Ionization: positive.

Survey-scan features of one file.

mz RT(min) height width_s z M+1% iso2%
397.276 17.07 1.1e1 5 - - -
146.984 17.08 3.2e1 18 - - -
619.396 17.08 1.8e1 6 - - -
102.099 17.08 1.5e1 4 - - -
750.474 17.09 4.7e1 5 - - -
635.582 17.09 3.8e1 16 - - -
859.543 17.09 3.2e1 3 1 80 -
709.477 17.09 2.6e1 5 - - -
186.149 17.09 2.0e1 3 - - -
422.340 17.09 1.9e1 5 - - -
694.682 17.09 1.8e1 5 - - -
559.443 17.09 1.8e1 3 - - -
457.287 17.09 1.7e1 4 - - -
664.628 17.10 3.8e1 5 - - -
567.544 17.10 3.6e1 5 - - -
751.468 17.10 3.0e1 5 - - -
708.452 17.10 2.9e1 7 - - -
399.291 17.10 2.7e1 9 - - -
368.366 17.10 2.0e1 5 - - -
197.972 17.10 1.6e1 4 - - -
147.934 17.10 1.5e1 4 - - -
663.417 17.11 4.3e1 6 - - -
763.462 17.11 3.9e1 6 - - -
526.495 17.11 3.5e1 4 - - -
633.578 17.11 3.1e1 5 - - -
639.622 17.11 2.0e1 6 - - -
521.454 17.11 1.8e1 6 - - -
573.472 17.11 1.7e1 3 - - -
495.440 17.11 1.5e1 6 - - -
653.643 17.11 1.5e1 6 - - -
764.493 17.12 4.7e1 6 - - -
579.521 17.12 4.3e1 4 - - -
642.545 17.12 2.9e1 7 - - -
575.392 17.12 2.3e1 4 - - -
708.723 17.12 1.2e1 4 - - -
656.565 17.12 3.1e1 3 - - -
672.593 17.12 3.0e1 5 - - -
597.582 17.12 2.9e1 4 - - -
700.611 17.12 2.2e1 3 - - -
484.460 17.12 2.0e1 7 - - -
667.633 17.12 1.3e1 5 - - -
522.465 17.13 4.9e1 6 - - -
611.591 17.13 3.1e1 8 - - -
182.192 17.13 3.0e1 3 - - -
362.916 17.13 2.9e1 8 - - -
700.171 17.13 2.8e1 6 1 61 -
532.448 17.13 2.6e1 5 - - -
537.492 17.13 2.5e1 4 - - -
954.551 17.13 2.3e1 6 - - -
600.523 17.13 2.3e1 4 - - -
359.221 17.13 1.9e1 5 - - -
712.623 17.13 1.8e1 5 - - -
331.196 17.13 1.4e1 4 - - -
355.274 17.13 1.4e1 4 - - -
663.616 17.14 3.2e1 6 - - -
603.521 17.14 2.2e1 5 - - -
658.575 17.15 4.5e1 5 - - -
215.120 17.15 3.4e1 11 - - -
670.583 17.15 3.1e1 10 - - -
699.166 17.15 2.9e1 5 - - -
598.586 17.15 2.4e1 6 - - -
542.528 17.15 2.3e1 6 - - -
566.856 17.15 1.9e1 5 - - -
462.827 17.15 1.2e1 7 - - -
533.430 17.16 2.1e1 4 - - -
741.819 17.16 1.3e1 5 - - -
477.394 17.16 1.1e1 4 - - -
524.482 17.17 4.7e1 14 - - -
684.597 17.17 3.0e1 6 - - -
570.560 17.17 2.5e1 7 - - -
575.493 17.17 2.5e1 5 - - -
466.400 17.17 2.3e1 4 - - -
690.103 17.17 2.2e1 4 - - -
542.541 17.17 2.1e1 3 - - -
734.740 17.17 1.8e1 6 - - -
500.502 17.17 9.1e0 5 - - -
420.302 17.17 5.0e1 5 - - -
595.554 17.17 4.1e1 6 - - -
534.466 17.17 3.8e1 2 - - -
609.574 17.17 3.5e1 4 - - -
469.905 17.17 3.3e1 7 - - -
686.399 17.17 2.7e1 5 - - -
523.479 17.17 2.4e1 7 - - -
691.111 17.17 2.1e1 4 - - -
712.190 17.17 1.6e1 4 - - -
275.153 17.17 1.4e1 5 - - -
707.692 17.17 1.0e1 5 - - -
602.526 17.18 4.8e1 3 - - -
698.180 17.18 4.5e1 5 - - -
689.114 17.18 3.1e1 8 - - -
531.353 17.18 2.8e1 3 - - -
521.462 17.18 1.6e1 3 - - -
554.535 17.19 4.9e1 5 - - -
616.545 17.19 4.7e1 5 - - -
574.496 17.19 3.8e1 15 - - -
581.540 17.19 3.8e1 3 - - -
563.495 17.19 3.5e1 18 - - -
304.963 17.19 3.1e1 7 - - -
401.918 17.19 3.0e1 5 - - -
465.395 17.19 1.2e1 5 - - -
707.475 17.19 1.1e1 4 - - -
540.515 17.20 4.9e1 6 1 50 -
664.624 17.20 4.2e1 5 - - -
674.609 17.20 3.7e1 9 - - -
600.504 17.20 2.7e1 5 - - -
526.379 17.20 1.3e1 5 - - -
839.562 17.20 1.2e1 4 - - -
733.506 17.20 1.1e1 5 - - -
522.474 17.21 4.0e1 17 - - -
146.984 17.21 3.5e1 19 - - -
530.435 17.21 3.1e1 6 - - -
565.516 17.21 3.0e1 5 - - -
583.574 17.21 3.0e1 7 - - -
539.508 17.21 2.4e1 13 - - -
572.475 17.21 2.4e1 3 - - -
497.468 17.21 9.3e0 5 - - -
548.488 17.22 4.6e1 12 - - -
659.583 17.22 2.6e1 5 - - -
704.637 17.22 2.5e1 4 - - -
149.026 17.22 1.1e1 8 - - -
630.552 17.23 5.1e1 26 - - -
660.588 17.23 4.5e1 3 - - -
609.563 17.23 4.0e1 4 - - -
602.532 17.23 3.8e1 4 - - -
635.595 17.23 3.3e1 3 - - -
510.476 17.23 3.3e1 4 - - -
649.599 17.23 3.0e1 4 - - -
570.446 17.23 2.7e1 6 - - -
584.564 17.23 2.5e1 3 - - -
691.470 17.23 1.6e1 5 - - -
536.485 17.23 4.8e1 16 - - -
531.366 17.23 4.1e1 5 - - -
102.133 17.23 3.7e1 30 - - -
619.551 17.23 2.9e1 6 - - -
304.967 17.23 2.8e1 3 - - -
494.441 17.23 2.4e1 11 - - -
103.963 17.23 2.0e1 15 - - -
455.293 17.23 1.3e1 2 - - -
136.030 17.23 1.0e1 4 - - -
600.520 17.24 2.8e1 6 - - -
575.374 17.24 2.8e1 11 - - -
480.418 17.24 2.2e1 9 - - -
703.511 17.24 1.9e1 7 - - -
517.417 17.24 1.8e1 5 - - -
730.685 17.24 1.8e1 4 - - -
485.330 17.24 1.8e1 3 - - -
609.576 17.25 4.4e1 23 - - -
577.519 17.25 3.5e1 6 - - -
182.188 17.25 3.1e1 11 - - -
647.575 17.25 3.0e1 4 - - -
686.611 17.25 2.5e1 7 - - -
569.808 17.25 1.5e1 5 - - -
662.614 17.26 4.6e1 26 - - -
510.466 17.26 4.4e1 3 - - -
498.481 17.26 3.0e1 15 - - -
229.138 17.27 3.8e1 5 - - -
605.882 17.27 1.9e1 6 - - -
452.379 17.27 1.6e1 3 - - -
602.523 17.28 3.9e1 4 - - -
581.546 17.28 3.7e1 14 - - -
775.479 17.28 3.7e1 4 - - -
645.572 17.28 2.7e1 4 - - -
718.680 17.28 2.3e1 6 - - -
607.552 17.28 4.7e1 6 - - -
614.532 17.28 3.8e1 4 - - -
401.922 17.28 2.6e1 5 - - -
728.635 17.28 1.9e1 5 - - -
537.884 17.28 1.9e1 7 - - -
365.886 17.28 9.1e0 3 - - -
676.641 17.29 3.4e1 4 1 60 -
666.618 17.29 3.3e1 7 - - -
663.628 17.29 1.9e1 6 - - -
534.475 17.30 3.8e1 5 - - -
546.466 17.30 3.5e1 16 - - -
631.554 17.30 2.6e1 5 - - -
422.331 17.30 2.4e1 7 - - -
530.806 17.30 2.0e1 9 - - -
444.311 17.30 1.7e1 5 - - -
658.580 17.31 4.1e1 7 - - -
678.619 17.31 2.4e1 4 - - -
694.668 17.31 2.1e1 5 - - -
695.663 17.31 1.9e1 5 - - -
450.370 17.31 1.6e1 5 - - -
679.671 17.31 1.5e1 5 - - -
326.859 17.31 1.1e1 3 - - -
304.963 17.32 2.6e1 9 - - -
518.430 17.32 2.1e1 7 - - -
391.266 17.32 1.8e1 7 - - -
507.432 17.32 1.6e1 6 - - -
562.499 17.33 5.0e1 5 - - -
674.620 17.33 4.4e1 10 - - -
469.898 17.33 4.1e1 4 - - -
595.560 17.33 3.5e1 4 - - -
642.566 17.33 2.7e1 4 - - -
656.549 17.33 2.3e1 4 - - -
708.672 17.33 2.0e1 5 - - -
612.605 17.33 2.0e1 4 - - -
505.402 17.33 1.2e1 3 - - -
565.509 17.34 3.0e1 2 - - -
455.294 17.34 2.9e1 5 - - -
464.390 17.34 1.7e1 6 - - -
454.416 17.34 1.6e1 4 - - -
365.869 17.34 1.0e1 3 - - -
338.327 17.34 4.9e1 11 - - -
650.603 17.34 4.7e1 5 - - -
664.619 17.34 4.3e1 13 - - -
823.476 17.34 3.8e1 4 - - -
652.617 17.34 3.4e1 4 - - -
510.472 17.34 3.3e1 10 - - -
635.587 17.34 3.2e1 4 - - -
688.623 17.34 3.2e1 8 - - -
684.585 17.34 2.2e1 6 - - -
703.493 17.34 1.7e1 6 - - -
513.495 17.34 1.2e1 5 - - -
124.088 17.34 1.2e1 3 - - -
173.080 17.34 7.9e0 5 - - -
430.894 17.35 5.0e1 17 - - -
589.502 17.35 2.9e1 6 - - -
572.491 17.35 2.5e1 5 - - -
686.612 17.35 2.2e1 4 1 64 -
702.652 17.35 2.0e1 4 - - -
623.401 17.36 4.0e1 4 - - -
591.523 17.36 3.1e1 7 - - -
645.568 17.36 2.9e1 4 - - -
541.515 17.36 1.9e1 4 - - -
471.310 17.36 1.8e1 7 - - -
103.959 17.36 1.7e1 4 - - -
718.667 17.36 1.6e1 5 - - -
326.871 17.36 1.6e1 4 - - -
393.284 17.36 1.5e1 3 - - -
517.417 17.36 1.1e1 5 - - -
508.462 17.37 3.1e1 6 - - -
506.439 17.37 2.8e1 7 - - -
617.549 17.37 2.7e1 11 - - -
496.465 17.37 2.5e1 6 - - -
634.848 17.37 2.2e1 7 - - -
696.594 17.37 2.1e1 5 - - -
639.627 17.37 1.6e1 6 - - -
491.388 17.37 1.6e1 5 - - -
355.269 17.37 1.4e1 5 - - -
571.438 17.37 1.2e1 3 - - -
522.474 17.38 3.6e1 11 - - -
678.638 17.38 3.1e1 8 - - -
656.574 17.38 3.0e1 5 - - -
182.191 17.38 3.0e1 4 - - -
681.662 17.38 1.0e1 6 - - -
652.634 17.39 3.8e1 4 - - -
588.504 17.39 3.7e1 8 - - -
633.565 17.39 3.5e1 3 - - -
528.524 17.39 2.2e1 3 - - -
508.454 17.39 3.5e1 5 - - -
597.565 17.39 2.5e1 4 - - -
583.560 17.39 2.4e1 4 - - -
482.439 17.39 2.2e1 3 - - -
634.836 17.39 1.5e1 6 - - -
508.899 17.39 1.4e1 3 - - -
560.476 17.40 3.4e1 6 - - -
640.536 17.40 1.8e1 4 - - -
217.101 17.40 1.7e1 6 - - -
680.645 17.41 2.9e1 7 - - -
645.586 17.41 2.0e1 6 - - -
627.544 17.41 1.5e1 4 - - -
660.593 17.42 4.8e1 14 - - -
621.570 17.42 3.8e1 8 - - -
534.469 17.42 3.6e1 5 - - -
487.335 17.42 3.6e1 5 - - -
102.132 17.42 3.2e1 15 - - -
569.545 17.42 2.3e1 8 - - -
541.507 17.42 2.2e1 5 - - -
103.965 17.42 1.9e1 7 - - -
697.603 17.42 1.2e1 3 - - -
1001.399 17.43 3.8e1 3 - - -
725.361 17.43 3.7e1 3 - - -
1222.655 17.43 3.0e1 4 - - -
859.541 17.43 2.3e1 2 - - -
667.639 17.43 1.8e1 4 - - -
533.460 17.43 1.7e1 6 - - -
693.645 17.43 1.6e1 5 - - -
605.549 17.44 3.9e1 13 - - -
574.506 17.44 3.6e1 5 - - -
631.554 17.44 2.7e1 6 - - -
555.524 17.44 1.9e1 7 - - -
689.630 17.44 1.4e1 4 - - -
124.091 17.44 1.2e1 5 - - -
548.483 17.45 4.4e1 15 - - -
692.655 17.45 2.7e1 3 - - -
556.423 17.45 1.5e1 4 - - -
619.553 17.45 3.9e1 8 - - -
496.450 17.45 3.8e1 4 - - -
635.583 17.45 3.0e1 4 - - -
577.517 17.45 2.7e1 4 - - -
492.432 17.45 2.2e1 8 - - -
703.650 17.45 1.7e1 4 - - -
526.499 17.46 3.8e1 8 - - -
215.122 17.46 3.6e1 19 - - -
512.481 17.46 3.2e1 8 - - -
182.187 17.46 3.0e1 5 - - -
652.625 17.47 3.5e1 4 - - -
362.912 17.47 3.2e1 7 - - -
575.509 17.47 1.6e1 4 - - -
521.473 17.47 1.4e1 7 - - -
147.932 17.47 1.1e1 6 - - -
563.498 17.48 3.3e1 8 - - -
672.594 17.48 3.3e1 3 - - -
455.291 17.48 3.0e1 6 - - -
443.308 17.48 2.8e1 5 - - -
1023.581 17.48 2.6e1 6 - - -
466.398 17.48 1.6e1 6 - - -
414.245 17.48 1.2e1 3 - - -
614.526 17.49 3.4e1 3 - - -
532.449 17.49 2.6e1 2 - - -
549.472 17.49 2.3e1 9 - - -
720.688 17.49 1.9e1 3 - - -
100.101 17.49 9.5e0 3 - - -
658.585 17.50 3.4e1 6 - - -
526.508 17.50 2.9e1 2 - - -
561.486 17.50 2.7e1 6 - - -
304.967 17.50 2.6e1 4 - - -
556.539 17.50 2.6e1 5 - - -
1221.655 17.50 2.2e1 5 - - -
600.525 17.50 2.2e1 5 - - -
586.500 17.50 2.2e1 4 - - -
186.145 17.50 2.1e1 10 - - -
665.631 17.50 1.9e1 5 - - -
701.635 17.50 1.9e1 13 - - -
634.840 17.50 1.7e1 4 - - -
440.922 17.50 1.3e1 8 - - -
501.826 17.50 9.1e0 6 - - -
593.548 17.50 3.8e1 3 - - -
651.601 17.50 3.2e1 8 - - -
542.534 17.50 1.5e1 5 - - -
331.193 17.50 1.1e1 6 - - -
689.489 17.50 1.1e1 3 - - -
630.545 17.51 4.6e1 9 - - -
536.481 17.51 4.2e1 6 - - -
401.923 17.51 3.8e1 5 - - -
259.148 17.51 1.3e1 3 - - -
149.937 17.51 1.2e1 7 - - -
766.675 17.52 1.0e1 4 - - -
441.275 17.53 4.6e1 5 - - -
588.510 17.53 4.1e1 9 - - -
508.452 17.53 3.4e1 4 - - -
535.464 17.53 2.4e1 6 - - -
628.537 17.54 3.5e1 9 - - -
635.594 17.54 3.3e1 4 - - -
338.333 17.54 3.1e1 5 - - -
700.610 17.54 2.4e1 5 - - -
630.561 17.55 4.3e1 8 - - -
595.573 17.55 3.3e1 7 - - -
663.614 17.55 2.4e1 4 - - -
525.479 17.55 2.2e1 4 - - -
558.464 17.55 1.9e1 4 - - -
217.102 17.55 1.7e1 7 - - -
665.480 17.55 1.2e1 7 - - -
678.632 17.56 3.3e1 5 - - -
623.600 17.56 3.2e1 11 - - -
570.568 17.56 2.2e1 5 - - -
773.757 17.56 1.3e1 4 - - -
489.390 17.56 1.0e1 3 - - -
550.501 17.56 4.5e1 4 - - -
607.548 17.56 3.7e1 5 - - -
631.544 17.56 3.1e1 5 - - -
672.589 17.56 2.7e1 5 - - -
553.523 17.56 2.5e1 6 - - -
658.571 17.57 3.8e1 4 - - -
530.812 17.57 2.5e1 3 - - -
581.552 17.58 2.7e1 4 - - -
506.436 17.58 1.8e1 7 - - -
478.408 17.58 1.5e1 4 - - -
229.141 17.59 4.0e1 7 - - -
616.542 17.59 3.6e1 7 - - -
524.483 17.59 3.4e1 6 - - -
569.808 17.59 2.0e1 3 - - -
651.626 17.60 2.1e1 5 - - -
529.382 17.60 1.8e1 5 - - -
471.318 17.61 2.2e1 4 - - -
129.992 17.61 4.9e1 21 - - -
105.962 17.61 4.5e1 3 - - -
413.258 17.61 4.2e1 6 - - -
102.131 17.61 2.7e1 3 - - -
703.497 17.61 1.8e1 5 - - -
802.731 17.62 4.8e1 5 - - -
576.513 17.62 3.8e1 4 - - -
717.496 17.62 1.7e1 7 - - -
615.517 17.62 1.6e1 4 - - -
1142.615 17.63 2.5e1 4 - - -
649.595 17.63 2.5e1 7 - - -
619.547 17.63 2.1e1 3 - - -
561.479 17.63 1.6e1 5 - - -
666.769 17.64 3.7e1 4 - - -
679.635 17.64 1.5e1 6 - - -
577.507 17.65 2.3e1 5 - - -
771.785 17.65 1.9e1 4 - - -
634.582 17.66 4.9e1 3 - - -
536.483 17.66 4.6e1 6 - - -
1074.663 17.66 3.6e1 3 - - -
102.100 17.66 2.4e1 4 - - -
1215.672 17.66 2.3e1 3 - - -
1100.670 17.66 1.2e1 4 - - -
734.736 17.67 4.2e1 6 - - -
